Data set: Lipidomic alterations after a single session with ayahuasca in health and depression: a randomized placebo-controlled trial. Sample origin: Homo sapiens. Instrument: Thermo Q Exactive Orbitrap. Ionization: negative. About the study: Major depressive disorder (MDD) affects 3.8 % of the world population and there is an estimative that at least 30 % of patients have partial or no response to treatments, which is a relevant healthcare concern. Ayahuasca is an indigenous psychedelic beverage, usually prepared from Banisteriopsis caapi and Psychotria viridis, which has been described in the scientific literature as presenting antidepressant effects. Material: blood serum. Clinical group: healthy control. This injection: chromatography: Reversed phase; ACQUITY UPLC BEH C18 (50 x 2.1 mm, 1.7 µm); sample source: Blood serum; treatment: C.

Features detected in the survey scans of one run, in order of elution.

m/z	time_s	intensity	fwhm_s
137.0609	115	1.0e5	10
472.0036	115	1.0e5	4
331.1765	115	9.7e4	5
178.0444	115	9.6e4	4
155.1077	115	9.2e4	4
375.2025	115	8.6e4	10
401.2182	115	8.6e4	8
378.0586	115	8.2e4	6
259.1551	115	8.2e4	16
357.1918	115	8.1e4	12
363.2028	115	7.6e4	7
118.9695	116	3.4e5	8
649.0090	116	2.9e5	4
526.9876	116	2.8e5	4
282.9756	116	1.8e5	4
578.8929	116	1.6e5	7
389.1815	116	1.6e5	7
446.9822	116	1.5e5	4
331.1399	116	1.4e5	8
528.9570	116	1.4e5	3
660.8413	116	1.3e5	5
327.0005	116	1.3e5	7
271.1188	116	1.2e5	5
149.0608	116	1.2e5	8
327.1807	116	1.1e5	12
375.1662	116	1.1e5	7
299.1500	116	1.1e5	13
331.0000	116	9.7e4	5
547.3111	116	9.4e4	5
445.2439	116	9.1e4	5
213.1131	116	8.9e4	13
256.9650	116	8.6e4	14
407.1867	116	8.2e4	9
374.9198	116	7.9e4	12
538.9268	116	7.7e4	5
197.1184	116	7.7e4	12
518.8717	116	7.2e4	7
194.9397	117	2.5e5	7
277.9427	117	1.3e5	6
246.9943	117	1.1e5	8
583.9200	117	1.1e5	4
240.9453	117	1.1e5	31
197.0793	117	1.0e5	6
256.9580	117	1.7e5	13
300.0096	117	1.4e5	7
337.2359	117	9.8e4	13
556.8566	118	1.8e5	13
231.1753	118	1.1e5	4
300.9121	118	1.0e5	22
420.9107	118	9.4e4	7
197.0205	118	7.1e4	8
414.8870	119	4.5e5	30
197.9631	119	3.6e5	5
230.0282	119	1.3e5	7
396.8763	119	1.2e5	16
174.0020	119	9.9e4	4
114.9363	119	9.5e4	29
616.8226	119	9.4e4	4
816.5754	120	1.1e5	15
144.0277	120	1.8e5	16
140.9129	120	1.3e5	13
121.9441	121	3.8e5	94
474.8538	121	1.9e5	69
474.9080	121	7.1e4	13
146.9707	122	1.1e5	5
125.9002	122	8.3e4	8
214.9686	122	7.1e4	19
247.1701	123	1.6e5	5
146.9598	124	1.1e5	18
534.8200	127	9.8e4	20
172.9655	130	8.8e4	24
323.1895	130	7.7e4	7
475.8534	130	7.1e4	12
136.9359	131	9.7e4	11
309.2050	132	1.1e5	6
172.9499	132	8.5e4	18
327.2330	134	3.9e5	6
409.2360	134	9.8e4	6
229.1080	135	7.2e4	38
215.1652	137	7.4e4	82
408.8792	138	9.5e4	11
320.9969	138	2.2e5	7
330.9016	138	2.2e5	10
412.9048	138	1.8e5	7
270.9351	138	1.7e5	11
142.9751	138	1.4e5	9
330.9559	138	1.4e5	50
218.9633	138	1.1e5	80
238.9940	139	1.7e5	7
430.8607	139	1.3e5	10
352.9379	139	1.1e5	10
162.9397	139	9.4e4	9
434.8862	139	7.7e4	8
146.9600	140	1.3e5	21
141.0113	140	3.0e5	11
140.9723	141	1.5e5	19
357.9744	141	7.0e4	20
146.9611	143	8.2e4	5
251.1483	143	7.3e4	48
572.8054	143	1.4e5	47
307.1223	144	9.1e4	4
234.9758	145	1.1e5	79
375.1661	145	7.8e4	16
376.8912	146	1.0e5	71
125.9001	146	9.5e4	13
140.9734	147	1.2e5	7
172.9501	147	8.6e4	43
283.1916	147	7.6e4	53
335.2205	148	1.9e5	7
349.2052	148	1.7e5	6
314.8733	148	8.5e4	85
214.9685	148	7.6e4	37
435.8610	149	1.3e5	79
156.9515	150	8.7e4	79
146.9597	152	1.1e5	8
141.0115	152	2.7e5	27
374.9922	153	8.3e4	12
274.9718	154	3.4e5	87
448.8461	155	1.0e5	66
157.0505	157	7.5e4	122
141.0627	158	1.2e5	7
385.2361	158	8.6e4	6
234.9288	159	1.1e5	8
352.9487	160	1.2e5	74
172.9656	161	9.2e4	40
434.8613	161	4.1e5	80
332.8839	161	1.4e5	65
171.0663	162	7.9e4	47
141.0261	162	7.5e4	23
202.0262	163	7.4e4	35
205.1598	165	4.6e5	6
628.7456	165	7.0e4	7
376.9438	167	7.2e4	42
315.9273	168	3.8e5	181
141.0112	168	2.8e5	11
294.8883	168	2.3e5	87
304.9642	168	1.3e5	50
141.0627	169	1.1e5	5
146.9609	169	1.0e5	10
129.0194	169	9.1e4	82
470.8280	169	7.5e4	62
227.0925	169	7.4e4	70
357.1918	169	7.4e4	18
293.9455	169	1.1e5	80
436.8583	171	9.3e4	45
654.8083	172	9.9e4	55
294.9426	172	7.2e4	58
374.9487	172	7.1e4	65
293.8911	173	3.6e5	89
274.8795	175	8.2e4	39
371.8682	175	2.0e5	76
494.8280	176	1.1e5	62
141.0112	177	2.8e5	38
372.8652	177	1.6e5	65
508.8128	177	1.1e5	52
172.9507	177	7.9e4	23
443.2398	177	7.0e4	5
430.8355	178	1.9e5	63
467.3114	178	1.7e5	13
241.1445	178	9.4e4	31
165.0193	178	8.4e4	47
573.8049	178	7.0e4	32
392.9063	178	3.5e5	143
453.1983	178	8.6e4	3
229.1444	178	7.9e4	32
141.0624	179	1.2e5	4
235.9209	179	8.9e4	52
312.8988	181	2.8e5	84
524.2783	182	1.4e5	7
512.8385	183	1.4e5	50
146.9599	183	1.2e5	63
172.9500	183	7.4e4	7
334.9927	184	9.9e4	79
444.8637	184	8.1e4	26
307.9931	187	2.6e5	166
329.2486	187	1.8e5	8
347.1713	188	2.0e5	7
348.2754	188	8.1e4	20
337.1429	189	1.7e5	5
141.0611	190	1.3e5	16
311.9016	191	3.8e5	140
393.9042	191	1.9e5	103
188.8976	192	2.3e5	147
452.8732	192	8.5e4	9
236.9531	192	1.3e5	24
125.9001	192	1.0e5	11
142.9097	193	7.7e4	66
500.2782	195	2.8e5	7
126.9051	195	1.0e5	77
217.0200	195	7.1e4	4
547.8627	196	9.0e4	74
111.0200	196	8.0e4	29
255.1238	196	7.9e4	53
353.9289	196	7.9e4	39
330.8927	197	2.5e5	54
314.9804	197	2.1e5	39
442.9796	197	1.3e5	29
172.9501	197	9.3e4	18
274.9621	197	8.6e4	23
123.0564	197	7.2e4	39
